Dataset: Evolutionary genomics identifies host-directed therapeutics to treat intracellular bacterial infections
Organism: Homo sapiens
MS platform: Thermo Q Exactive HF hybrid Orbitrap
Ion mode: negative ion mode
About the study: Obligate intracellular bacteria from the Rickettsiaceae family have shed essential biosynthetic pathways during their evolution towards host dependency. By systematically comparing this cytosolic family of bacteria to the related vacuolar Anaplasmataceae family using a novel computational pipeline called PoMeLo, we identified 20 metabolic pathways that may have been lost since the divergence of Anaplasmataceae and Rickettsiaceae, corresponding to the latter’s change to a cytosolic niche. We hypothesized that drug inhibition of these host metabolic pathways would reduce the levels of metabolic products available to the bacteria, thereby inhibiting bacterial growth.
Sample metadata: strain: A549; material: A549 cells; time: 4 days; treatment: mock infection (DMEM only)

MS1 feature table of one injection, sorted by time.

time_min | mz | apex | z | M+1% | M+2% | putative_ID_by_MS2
0.37 | 255.8221 | 2.4e6 | - | - | - |
0.41 | 298.9428 | 6.4e7 | 1 | 5 | 5 |
0.42 | 325.1841 | 1.9e6 | 1 | 17 | - |
0.42 | 248.9602 | 1.5e7 | - | - | - |
0.43 | 391.2885 | 1.8e7 | 1 | 27 | - |
0.43 | 377.2727 | 1.0e7 | 1 | 28 | - |
0.43 | 435.9575 | 3.4e6 | - | - | - |
0.43 | 407.1917 | 2.1e6 | - | - | - |
0.44 | 276.9916 | 7.4e6 | - | - | - |
0.44 | 344.9790 | 5.2e6 | - | - | - |
0.44 | 687.0077 | 4.4e6 | - | - | - |
0.44 | 375.2741 | 3.7e6 | - | - | - |
0.44 | 356.1033 | 2.4e6 | - | - | - |
0.44 | 342.0876 | 2.3e6 | - | - | - |
0.44 | 412.9664 | 1.9e6 | - | - | - |
0.46 | 242.1759 | 3.1e6 | 1 | 15 | - | C13H24NO3-
0.52 | 309.1708 | 2.1e6 | 1 | 22 | 4 |
0.53 | 293.1760 | 8.1e6 | 1 | 18 | 3 |
0.57 | 429.0802 | 2.9e6 | 1 | 29 | 4 |
0.57 | 239.1287 | 2.8e6 | 1 | 15 | 1 | C13H19O4-
0.62 | 339.2653 | 1.7e7 | 1 | 20 | 3 |
0.62 | 402.2610 | 2.6e6 | 1 | 20 | 3 |
0.68 | 277.1809 | 8.1e6 | 1 | 19 | 2 |
0.70 | 265.1480 | 7.9e6 | 1 | 13 | 5 |
0.84 | 311.1688 | 4.4e6 | 1 | 19 | 5 | C17H27O3S-
1.01 | 325.1843 | 3.9e6 | 1 | 21 | 4 | C18H29O3S-
1.01 | 293.1790 | 1.9e6 | 1 | 14 | 4 |
1.07 | 271.2279 | 1.9e7 | 1 | 18 | 2 | C16H31O3-
1.07 | 621.3051 | 2.9e6 | 1 | 34 | 8 | LPI 20:3, C29H51O12P [M-H]-
1.11 | 526.2577 | 2.0e6 | 1 | 34 | 6 |
1.15 | 567.2857 | 2.0e6 | 1 | 35 | - |
1.15 | 1029.6273 | 1.9e6 | 1 | 72 | - |
1.15 | 485.2826 | 2.7e8 | 1 | 31 | 6 |
1.15 | 569.3151 | 6.8e6 | 1 | 38 | 9 |
1.15 | 547.2834 | 3.4e6 | 1 | 30 | - |
1.15 | 570.2610 | 2.3e6 | 1 | 43 | - |
1.16 | 578.3156 | 2.3e6 | 1 | 45 | - |
1.19 | 524.2784 | 3.4e6 | 1 | 30 | - | LPE 22:6, C27H44NO7P [M-H]-
1.22 | 297.2434 | 4.0e6 | - | - | - | C18H33O3-
1.23 | 502.2578 | 2.2e6 | 1 | 28 | 5 |
1.24 | 500.2787 | 1.2e7 | 1 | 28 | 5 |
1.25 | 339.1998 | 2.2e6 | 1 | 24 | 5 |
1.27 | 478.2577 | 2.1e6 | 1 | 26 | 5 |
1.36 | 552.2738 | 6.5e6 | 1 | 31 | 6 |
1.42 | 528.2736 | 2.7e7 | 1 | 30 | 6 |
1.47 | 554.3468 | 2.6e6 | 1 | 29 | 6 |
1.48 | 540.3314 | 2.3e6 | 1 | 32 | 5 | LPC 16:0, C24H50NO7P [M+HCOO]-
1.53 | 473.2829 | 3.3e6 | 1 | 29 | 6 |
1.63 | 554.3466 | 1.1e7 | 1 | 27 | 6 |
1.63 | 540.3312 | 8.7e6 | 1 | 32 | 6 |
1.65 | 502.2944 | 5.0e6 | 1 | 29 | 6 |
1.65 | 580.3626 | 6.2e6 | 1 | 34 | 7 |
1.65 | 299.2591 | 6.2e6 | 1 | 20 | 2 | C18H35O3-
1.65 | 566.3468 | 5.0e6 | 1 | 34 | 6 | LPC 18:1, C26H52NO7P [M+HCOO]-
1.66 | 452.2785 | 6.4e6 | 1 | 23 | 4 |
1.67 | 599.3210 | 9.3e6 | 1 | 32 | 7 |
1.67 | 524.2998 | 3.2e6 | 1 | 29 | 4 | C24H47NO9P-
1.69 | 478.2942 | 5.7e6 | 1 | 26 | 5 | LPE 18:1, C23H46NO7P [M-H]-
1.74 | 554.2893 | 2.2e6 | 1 | 29 | 6 |
1.78 | 587.4067 | 6.5e6 | 1 | 30 | 7 |
1.78 | 573.3909 | 5.5e6 | 1 | 31 | 6 |
1.78 | 390.2686 | 2.5e6 | 1 | 22 | 6 |
1.79 | 580.3628 | 2.1e6 | 1 | 32 | - |
1.79 | 566.3470 | 1.8e6 | - | - | - | LPC 18:1, C26H52NO7P [M+HCOO]-
1.82 | 485.3381 | 4.2e6 | 1 | 28 | 4 |
1.85 | 478.2940 | 5.4e6 | 1 | 26 | - |
1.85 | 524.3360 | 2.6e6 | 1 | 27 | 9 |
1.85 | 293.1759 | 1.8e6 | 1 | 19 | - | C17H25O4-
1.86 | 227.2013 | 3.5e7 | 1 | 15 | 1 |
1.86 | 538.3518 | 2.7e6 | 1 | 31 | 7 |
1.88 | 530.2891 | 1.0e7 | 1 | 30 | 7 |
1.89 | 608.3576 | 2.6e6 | 1 | 38 | 8 | C29H55NO10P-
1.89 | 594.3419 | 2.4e6 | 1 | 27 | 8 |
1.92 | 277.2172 | 2.1e6 | 1 | 19 | - |
1.92 | 436.2833 | 4.1e7 | 1 | 23 | 3 |
1.92 | 540.3674 | 6.3e6 | 1 | 32 | 5 |
1.92 | 526.3517 | 5.7e6 | 1 | 22 | 5 |
1.96 | 506.2889 | 9.5e6 | 1 | 29 | 5 | C24H45NO8P-
1.97 | 438.2993 | 2.5e6 | 1 | 27 | - |
1.98 | 327.2330 | 1.4e7 | 1 | 23 | 3 | C22H31O2-
2.09 | 462.2994 | 3.8e6 | 1 | 27 | 4 |
2.15 | 253.2173 | 6.6e6 | 1 | 18 | - |
2.21 | 303.2330 | 1.5e7 | 1 | 22 | 3 |
2.32 | 241.2172 | 2.2e6 | 1 | 17 | - |
2.50 | 582.3784 | 6.1e6 | 1 | 31 | 6 |
2.50 | 568.3626 | 4.9e6 | 1 | 32 | 7 | LPC 18:0, C26H54NO7P [M+HCOO]-
2.53 | 279.2329 | 7.9e6 | 1 | 21 | 2 |
2.54 | 329.2486 | 4.2e6 | 1 | 26 | 2 | C22H34O2 [M-H]-
2.56 | 480.3098 | 2.2e7 | 1 | 27 | 5 |
2.80 | 566.3832 | 2.0e6 | 1 | 32 | 8 |
2.81 | 355.2643 | 2.9e6 | 1 | 26 | - |
2.84 | 255.2328 | 8.7e7 | 1 | 18 | 2 |
2.86 | 305.2486 | 6.3e7 | 1 | 23 | 2 |
2.86 | 439.3065 | 4.1e6 | 1 | 30 | - |
2.86 | 425.2910 | 2.3e6 | 1 | 32 | - |
2.86 | 415.2621 | 2.0e6 | 1 | 26 | 28 |
2.88 | 464.3145 | 2.7e7 | 1 | 25 | 4 |
2.88 | 339.2327 | 2.3e6 | 1 | 29 | - |
2.88 | 568.3989 | 2.3e6 | 1 | 30 | - |
2.89 | 546.3182 | 1.8e6 | 1 | 23 | - |
2.96 | 415.3068 | 4.0e6 | 1 | 25 | - |
2.96 | 401.2909 | 1.8e6 | 1 | 23 | - |
3.00 | 331.2646 | 3.3e6 | 1 | 26 | - |
3.03 | 281.2487 | 9.4e7 | 1 | 20 | 2 |
3.03 | 363.2519 | 2.0e6 | 1 | 23 | - |
3.06 | 534.3026 | 1.9e6 | 1 | 30 | - |
3.10 | 953.5991 | 3.0e6 | 1 | 60 | 28 |
3.11 | 465.3043 | 2.3e8 | 1 | 31 | 3 |
3.11 | 931.6181 | 6.6e6 | 1 | 70 | 27 | C54H91O8S2-
3.11 | 331.2644 | 2.8e6 | - | - | - |
3.12 | 319.2642 | 4.0e6 | 1 | 27 | - |
3.12 | 533.2920 | 2.2e6 | - | - | - |
3.12 | 547.3078 | 3.2e6 | - | - | - |
3.14 | 584.2999 | 2.3e6 | - | - | - |
3.18 | 307.2643 | 1.2e7 | - | - | - |
3.20 | 242.1760 | 2.3e6 | 1 | 9 | - | C13H24NO3-
3.21 | 377.2729 | 4.3e6 | - | - | - |
3.21 | 269.2487 | 3.0e6 | 1 | 18 | - |
3.21 | 357.2800 | 1.8e6 | 1 | 23 | - |
3.24 | 308.2676 | 2.4e6 | - | - | - |
3.28 | 472.3466 | 2.8e6 | 1 | 30 | - |
3.31 | 307.2642 | 6.5e6 | 1 | 21 | - |
3.31 | 295.2641 | 1.8e6 | 1 | 20 | - |
3.39 | 333.2800 | 1.6e7 | 1 | 25 | 3 |
3.47 | 417.3223 | 2.9e6 | 1 | 25 | - |
3.47 | 477.3585 | 1.8e6 | 1 | 34 | - |
3.49 | 283.2642 | 2.9e8 | 1 | 20 | 2 |
3.49 | 492.3460 | 1.5e7 | 1 | 29 | - |
3.49 | 391.2887 | 9.8e6 | 1 | 27 | - |
3.49 | 615.5395 | 4.6e6 | 1 | 40 | 12 |
3.49 | 718.2148 | 2.6e6 | 1 | 24 | - |
3.50 | 365.2672 | 5.1e6 | 1 | 21 | - |
3.50 | 567.5362 | 3.9e6 | 1 | 59 | - | C36H71O4-
3.50 | 394.2629 | 2.7e6 | 1 | 23 | - |
3.50 | 367.2439 | 2.4e6 | 1 | 28 | 37 |
3.51 | 293.1758 | 3.5e6 | 1 | 18 | - | C17H25O4-
3.57 | 309.2799 | 2.1e7 | 1 | 23 | 2 |
3.57 | 359.2956 | 2.4e6 | 1 | 26 | - |
3.58 | 789.4730 | 1.8e6 | 1 | 41 | - |
3.62 | 765.4725 | 3.2e6 | 1 | 51 | 15 |
3.66 | 947.5071 | 2.4e6 | 1 | 48 | 25 |
3.67 | 865.5041 | 6.9e7 | 1 | 56 | 17 |
3.67 | 474.3622 | 6.2e6 | 1 | 30 | - |
3.70 | 791.4884 | 2.3e7 | 1 | 50 | 14 |
3.72 | 335.2956 | 5.7e6 | 1 | 24 | 3 |
3.77 | 717.4724 | 5.7e6 | 1 | 45 | 11 | PG 32:2, C38H71O10P [M-H]-
3.78 | 867.5195 | 3.1e6 | 1 | 53 | 17 | PG 44:11, C50H77O10P [M-H]-
3.80 | 817.5042 | 2.4e7 | 1 | 51 | 15 | C46H75O10P [M-H]-
3.80 | 841.5039 | 5.4e6 | 1 | 55 | - | PG 42:10, C48H75O10P [M-H]-
3.80 | 383.3531 | 3.1e6 | 1 | 28 | 6 | C24H47O3-
3.80 | 843.5179 | 3.0e6 | 1 | 48 | 14 |
3.82 | 804.5412 | 2.1e6 | 1 | 42 | - | C42H79NO11P-
3.82 | 536.3726 | 1.9e6 | 1 | 29 | - | LPE 22:0, C27H56NO7P [M-H]-
3.83 | 767.4881 | 2.1e6 | 1 | 43 | - | PG 36:5, C42H73O10P [M-H]-
3.84 | 746.2465 | 2.7e6 | 1 | 32 | 13 |
3.85 | 562.3883 | 3.1e6 | 1 | 31 | 7 |
3.86 | 607.4226 | 3.3e6 | 1 | 37 | 8 |
3.86 | 593.4069 | 1.8e6 | 1 | 34 | 10 |
3.88 | 805.4886 | 6.4e6 | 1 | 47 | 14 | PI 32:2, C41H75O13P [M-H]-
3.88 | 361.3113 | 2.2e6 | 1 | 25 | - |
3.89 | 743.4884 | 8.1e6 | 1 | 45 | 12 | PG 34:3, C40H73O10P [M-H]-
3.90 | 867.5197 | 2.2e7 | 1 | 55 | 17 | PG 44:11, C50H77O10P [M-H]-
3.92 | 843.5196 | 9.7e6 | 1 | 57 | 16 | PG 42:9, C48H77O10P [M-H]-
3.94 | 855.5073 | 2.6e6 | 1 | 51 | 15 |
3.95 | 731.5358 | 2.0e6 | 1 | 42 | 9 |
3.96 | 769.5036 | 7.1e6 | 1 | 46 | 14 | PG 36:4, C42H75O10P [M-H]-
4.00 | 717.4725 | 2.3e6 | 1 | 34 | - | PG 32:2, C38H71O10P [M-H]-
4.01 | 793.5040 | 2.2e7 | 1 | 51 | - |
4.03 | 869.5354 | 2.9e6 | 1 | 62 | 18 | PG 44:10, C50H79O10P [M-H]-
4.04 | 520.3774 | 2.0e6 | 1 | 36 | - |
4.06 | 719.4879 | 1.1e7 | 1 | 46 | 12 | PG 32:1, C38H73O10P [M-H]-
4.06 | 387.3269 | 3.0e6 | 1 | 31 | - |
4.07 | 1354.7849 | 6.9e6 | 1 | 78 | 35 | C65H116N3O26-
4.08 | 819.5197 | 1.2e8 | 1 | 52 | 15 |
4.08 | 901.5219 | 1.8e6 | 1 | 54 | - |
4.11 | 301.7923 | 1.8e6 | - | - | - |
4.12 | 1151.7064 | 1.5e7 | 1 | 65 | 27 |
4.12 | 311.2955 | 6.7e6 | 1 | 25 | - |
4.14 | 745.5038 | 3.7e7 | 1 | 46 | - | PG 34:2, C40H75O10P [M-H]-
4.14 | 502.3938 | 2.0e6 | 1 | 32 | - |
4.17 | 845.5351 | 1.6e7 | 1 | 59 | 17 | PG 42:8, C48H79O10P [M-H]-
4.18 | 747.5096 | 4.8e6 | 1 | 22 | 5 |
4.18 | 869.5352 | 2.8e6 | 1 | 63 | 22 | PG 44:10, C50H79O10P [M-H]-
4.18 | 834.5877 | 2.6e6 | 1 | 46 | 15 |
4.19 | 831.5045 | 9.9e6 | 1 | 53 | 15 | PI 34:3, C43H77O13P [M-H]-
4.20 | 580.2153 | 4.4e6 | 1 | 25 | 4 |
4.21 | 337.3113 | 8.6e6 | 1 | 25 | - |
4.21 | 881.5202 | 5.1e6 | 1 | 49 | - | PI 38:6, C47H79O13P [M-H]-
4.22 | 822.5388 | 2.2e6 | - | - | - |
4.23 | 643.4353 | 2.5e6 | 1 | 48 | - | PA 32:2, C35H65O8P [M-H]-
4.25 | 795.5195 | 8.8e6 | 1 | 53 | - | PG 38:5, C44H77O10P [M-H]-
4.27 | 771.5193 | 4.2e7 | 1 | 48 | 13 |
4.27 | 807.5042 | 1.2e7 | 1 | 44 | 13 | PI 32:1, C41H77O13P [M-H]-
4.27 | 907.5360 | 5.4e6 | 1 | 57 | 19 |
4.27 | 774.2774 | 3.0e6 | 1 | 28 | 14 |
4.29 | 363.3270 | 6.6e6 | 1 | 28 | 3 |
4.32 | 857.5199 | 4.1e7 | 1 | 49 | 14 | PI 36:4, C45H79O13P [M-H]-
4.33 | 833.5203 | 4.5e7 | 1 | 46 | 14 |
4.35 | 782.4988 | 3.1e6 | 1 | 45 | - | PS 36:4, C42H74NO10P [M-H]-
4.37 | 463.3283 | 5.4e6 | - | - | - |
